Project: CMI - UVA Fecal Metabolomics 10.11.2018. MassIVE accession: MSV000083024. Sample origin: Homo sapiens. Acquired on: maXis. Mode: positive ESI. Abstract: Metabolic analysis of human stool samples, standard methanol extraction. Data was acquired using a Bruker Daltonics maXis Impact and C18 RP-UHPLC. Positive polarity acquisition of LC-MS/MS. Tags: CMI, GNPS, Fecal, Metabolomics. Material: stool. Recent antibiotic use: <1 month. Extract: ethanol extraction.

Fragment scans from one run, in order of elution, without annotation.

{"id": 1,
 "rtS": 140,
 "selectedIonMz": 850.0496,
 "mass": [164.9612,175.9882,212.9182,227.9237,228.9066,247.9328,319.9280,320.9161,359.9358,391.9423,635.9881,675.9758,807.9997,808.9993],
 "RelativeIntensity": [54,62,111,107,78,52,53,53,54,53,75,161,1000,122]}

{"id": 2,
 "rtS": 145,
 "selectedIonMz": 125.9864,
 "mass": [81.0711,84.9597,92.0473,97.9912,102.9664,105.0374,109.0248,116.0073,117.0119],
 "RelativeIntensity": [199,1000,122,72,135,144,97,72,97]}

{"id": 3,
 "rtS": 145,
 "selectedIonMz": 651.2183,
 "mass": [283.9541,290.0017,306.1375,337.1061,338.1105,343.0260,372.9424,387.1882,389.0479,398.0671,460.0342,471.0973,527.0065,546.5040],
 "RelativeIntensity": [52,57,60,1000,107,60,59,60,138,64,57,62,70,55]}

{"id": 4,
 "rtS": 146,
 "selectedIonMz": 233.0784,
 "mass": [84.9597,87.1010,125.9881,141.0737,143.9964,161.0151,164.9937,184.1274,188.0230,189.0795,208.0786,214.1320,231.1774,233.0757],
 "RelativeIntensity": [456,79,169,83,90,86,88,97,86,86,106,83,190,1000]}

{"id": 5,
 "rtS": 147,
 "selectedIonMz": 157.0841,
 "mass": [80.9998,83.0499,84.0425,96.0897,97.0296,97.0680,106.0299,111.0233,114.9274,121.0305,130.9810,139.0765,143.0419,157.0844],
 "RelativeIntensity": [108,163,95,89,98,93,87,113,67,91,72,67,76,1000]}

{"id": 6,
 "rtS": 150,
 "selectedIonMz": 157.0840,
 "mass": [83.0858,97.0205,111.0197,111.0435,117.0571,120.0272,128.1450,129.0309,130.0631,131.0016,132.0784,140.9906,142.0657,157.0842],
 "RelativeIntensity": [55,48,52,67,108,132,54,162,85,66,163,40,102,1000]}

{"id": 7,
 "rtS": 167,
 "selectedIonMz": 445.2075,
 "mass": [86.0958,147.0794,148.0981,159.0880,175.0760,201.1269,217.1319,245.1521,246.1540,247.1347,265.1451,266.1459,300.1635,443.2428],
 "RelativeIntensity": [244,131,99,92,81,86,150,701,115,148,1000,127,79,88]}

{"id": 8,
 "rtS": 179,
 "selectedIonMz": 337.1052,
 "mass": [83.0487,89.0563,95.0848,98.9747,99.0475,121.1028,173.1230,238.1331,316.1839,318.1816,321.2212,322.1701,335.1990,337.1057],
 "RelativeIntensity": [52,46,70,45,51,45,65,54,49,92,74,100,93,1000]}

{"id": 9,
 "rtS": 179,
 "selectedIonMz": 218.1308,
 "mass": [81.0691,85.0095,85.0278,86.9881,93.0657,105.0003,120.0798,161.0616,162.1163,173.0643,174.1573,195.1284,197.0118,201.1177],
 "RelativeIntensity": [299,219,1000,831,259,696,277,286,335,344,272,438,353,362]}

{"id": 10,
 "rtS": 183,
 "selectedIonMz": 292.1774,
 "mass": [83.0844,86.0972,109.1005,117.0567,119.0366,136.0610,137.0651,151.1117,160.0765,170.1178,171.1202,178.0854,201.0716,292.1765],
 "RelativeIntensity": [31,46,37,32,140,890,63,35,62,191,35,180,32,1000]}

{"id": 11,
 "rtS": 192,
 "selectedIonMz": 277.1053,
 "mass": [91.0524,93.0736,111.0731,112.0780,125.0891,179.1047,179.1540,193.0696,197.0467,241.1907,257.1905,258.1137,275.2494,277.1063],
 "RelativeIntensity": [94,92,102,88,142,98,100,110,94,94,102,129,104,1000]}

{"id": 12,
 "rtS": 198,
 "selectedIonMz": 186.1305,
 "mass": [81.8889,84.9568,85.0632,105.0278,111.0458,112.0299,114.9569,125.0859,127.0926,145.1048,159.1059,163.0314,163.1163,170.0756],
 "RelativeIntensity": [177,186,172,221,201,230,216,196,490,510,172,250,1000,191]}
